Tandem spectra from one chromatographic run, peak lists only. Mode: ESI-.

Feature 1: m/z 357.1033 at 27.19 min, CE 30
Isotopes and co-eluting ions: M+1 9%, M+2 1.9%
112.9845, 100
68.9945, 23
114.9351, 9
248.9731, 9
225.1449, 2

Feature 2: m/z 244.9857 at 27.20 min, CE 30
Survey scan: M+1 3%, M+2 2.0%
180.9888, 100

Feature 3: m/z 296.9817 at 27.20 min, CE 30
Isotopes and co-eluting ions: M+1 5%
112.9845, 100
68.9944, 18

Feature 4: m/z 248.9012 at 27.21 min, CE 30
154.9730, 100
112.9845, 79
248.9012, 74

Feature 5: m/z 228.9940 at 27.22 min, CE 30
112.9845, 100
68.9945, 25
182.9881, 8

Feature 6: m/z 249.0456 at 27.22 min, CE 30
154.9729, 100

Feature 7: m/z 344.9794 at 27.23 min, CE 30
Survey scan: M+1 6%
280.9833, 100
225.1414, 24
225.1522, 23
193.0500, 20
303.3523, 19
336.9410, 17
150.0331, 17
61.0182, 17
156.0592, 15

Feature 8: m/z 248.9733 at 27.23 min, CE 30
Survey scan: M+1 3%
248.9734, 100
112.9845, 1
154.9729, 1

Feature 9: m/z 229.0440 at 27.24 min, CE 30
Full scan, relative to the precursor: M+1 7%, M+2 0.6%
112.9845, 100
68.9945, 25
182.9880, 8

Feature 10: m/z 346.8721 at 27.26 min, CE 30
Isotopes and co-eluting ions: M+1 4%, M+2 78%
248.9733, 100
346.8721, 6

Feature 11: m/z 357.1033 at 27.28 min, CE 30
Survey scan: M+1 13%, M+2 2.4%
112.9846, 100
68.9945, 25
248.9735, 24
114.9353, 22
276.7112, 2
225.1538, 2
312.9103, 2

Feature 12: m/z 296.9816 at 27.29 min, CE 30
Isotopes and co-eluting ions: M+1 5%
112.9845, 100
68.9945, 18

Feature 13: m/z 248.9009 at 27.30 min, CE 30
112.9844, 100
154.9730, 98

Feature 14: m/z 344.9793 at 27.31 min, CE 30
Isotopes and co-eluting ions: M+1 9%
280.9831, 100
225.1458, 25
161.0212, 16
339.2264, 14
297.9070, 14
103.8668, 13

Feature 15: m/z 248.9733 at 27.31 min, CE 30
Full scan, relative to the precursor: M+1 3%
248.9734, 100
112.9844, 1

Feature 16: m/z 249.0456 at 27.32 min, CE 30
154.9727, 100
112.9844, 83

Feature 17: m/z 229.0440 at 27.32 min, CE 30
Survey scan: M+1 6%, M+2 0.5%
112.9845, 100
68.9945, 25
182.9880, 8

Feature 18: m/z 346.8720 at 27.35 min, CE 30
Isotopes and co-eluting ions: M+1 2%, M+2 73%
248.9734, 100
346.8727, 8
128.0089, 2
257.9395, 2

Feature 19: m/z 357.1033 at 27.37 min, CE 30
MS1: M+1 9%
112.9845, 100
68.9944, 25
248.9736, 16
114.9353, 9

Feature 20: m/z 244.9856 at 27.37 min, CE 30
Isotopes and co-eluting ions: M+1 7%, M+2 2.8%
180.9888, 100
224.1587, 3
112.9844, 2

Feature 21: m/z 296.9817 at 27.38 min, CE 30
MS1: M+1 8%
112.9845, 100
68.9945, 17

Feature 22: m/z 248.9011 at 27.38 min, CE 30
154.9730, 100
248.8987, 94
112.9845, 90

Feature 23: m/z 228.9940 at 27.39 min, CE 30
112.9845, 100
68.9945, 23
182.9880, 8

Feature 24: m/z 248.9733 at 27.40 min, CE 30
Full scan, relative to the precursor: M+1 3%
248.9734, 100
112.9846, 1

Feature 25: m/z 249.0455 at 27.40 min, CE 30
112.9844, 100
154.9728, 93

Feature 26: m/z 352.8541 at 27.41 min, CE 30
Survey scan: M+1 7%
223.1448, 100
146.9379, 35
112.9848, 34
130.9682, 28
78.0165, 27
265.8985, 25
156.8502, 24
343.3110, 23
152.0714, 23
84.9170, 22

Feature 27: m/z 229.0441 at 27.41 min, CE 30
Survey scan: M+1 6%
112.9845, 100
68.9945, 24
182.9880, 9

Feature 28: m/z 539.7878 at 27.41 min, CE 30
221.0551, 100
221.0374, 38
352.3101, 29
237.8210, 25
221.0719, 22
230.9785, 21
244.2942, 20
100.8534, 18

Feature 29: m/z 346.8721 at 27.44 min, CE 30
248.9734, 100
346.8727, 5
128.0094, 3
225.1446, 2

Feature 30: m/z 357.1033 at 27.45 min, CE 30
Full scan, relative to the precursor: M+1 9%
112.9845, 100
68.9945, 24
248.9735, 13
114.9353, 8
225.1416, 3

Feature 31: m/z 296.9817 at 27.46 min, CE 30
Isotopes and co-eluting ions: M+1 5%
112.9845, 100
68.9945, 20

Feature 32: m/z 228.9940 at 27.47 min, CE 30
112.9845, 100
68.9945, 25
182.9880, 9

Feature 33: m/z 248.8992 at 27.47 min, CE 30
154.9728, 100
112.9845, 79

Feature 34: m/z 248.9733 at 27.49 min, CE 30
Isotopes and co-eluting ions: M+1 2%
248.9734, 100
112.9844, 1

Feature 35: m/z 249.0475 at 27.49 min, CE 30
154.9729, 100

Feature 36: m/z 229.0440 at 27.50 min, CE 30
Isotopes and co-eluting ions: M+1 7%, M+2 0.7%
112.9845, 100
68.9945, 25
182.9880, 9

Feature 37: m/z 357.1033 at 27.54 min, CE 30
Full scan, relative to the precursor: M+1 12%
112.9845, 100
68.9945, 24
248.9731, 15
114.9353, 11
225.1498, 2
225.1386, 2

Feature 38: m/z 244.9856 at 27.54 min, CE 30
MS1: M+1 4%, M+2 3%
180.9888, 100
225.1495, 2
225.1384, 2

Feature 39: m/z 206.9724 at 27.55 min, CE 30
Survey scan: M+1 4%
162.9821, 100
206.9724, 30
118.9920, 17

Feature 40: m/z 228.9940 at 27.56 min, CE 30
112.9844, 100
68.9945, 24
182.9880, 8

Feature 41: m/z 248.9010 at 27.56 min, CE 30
154.9729, 100

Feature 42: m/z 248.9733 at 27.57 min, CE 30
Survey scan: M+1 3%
248.9734, 100
249.0042, 1

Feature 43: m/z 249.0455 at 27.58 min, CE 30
154.9728, 100

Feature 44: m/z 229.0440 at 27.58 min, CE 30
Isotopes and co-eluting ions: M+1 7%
112.9844, 100
68.9945, 23
182.9880, 8

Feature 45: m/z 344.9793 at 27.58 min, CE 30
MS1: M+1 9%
280.9833, 100
223.6969, 45
140.0505, 17
65.8336, 16
83.6104, 15
99.6127, 15
128.6461, 15
81.5767, 15
71.5582, 14
95.7827, 14
51.7114, 14
74.6130, 14
56.7377, 14
56.7359, 14
114.5830, 13
54.3045, 13
88.8699, 13
50.6072, 13
51.6704, 13

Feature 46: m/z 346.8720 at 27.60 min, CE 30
248.9734, 100
346.8719, 7
128.0091, 4
225.1384, 3
225.1492, 3

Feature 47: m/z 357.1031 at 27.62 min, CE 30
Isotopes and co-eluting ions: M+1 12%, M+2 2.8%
112.9845, 100
68.9945, 25
248.9735, 16
114.9353, 9
225.1409, 2
225.1515, 2
102.1156, 2

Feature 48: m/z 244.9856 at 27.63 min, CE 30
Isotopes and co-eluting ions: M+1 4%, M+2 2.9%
180.9887, 100
112.9844, 3

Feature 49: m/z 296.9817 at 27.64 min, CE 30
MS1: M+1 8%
112.9845, 100
68.9945, 20

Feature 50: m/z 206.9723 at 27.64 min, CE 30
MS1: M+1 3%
162.9821, 100
206.9724, 30
118.9919, 18

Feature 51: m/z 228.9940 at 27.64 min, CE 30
112.9845, 100
68.9945, 23
182.9880, 9

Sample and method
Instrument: Thermo Q Exactive HF-X Orbitrap
Study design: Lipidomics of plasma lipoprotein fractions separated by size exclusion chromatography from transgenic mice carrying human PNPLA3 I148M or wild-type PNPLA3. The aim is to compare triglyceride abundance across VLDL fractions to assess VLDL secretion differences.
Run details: run type: pooled QC; method: reversed phase C30, polarity switching; material: Blood (plasma); chromatography: Reversed phase; Thermo Accucore C30 (150 x 2.1 mm, 2.6 µm); sec fraction: QC Pool
Title: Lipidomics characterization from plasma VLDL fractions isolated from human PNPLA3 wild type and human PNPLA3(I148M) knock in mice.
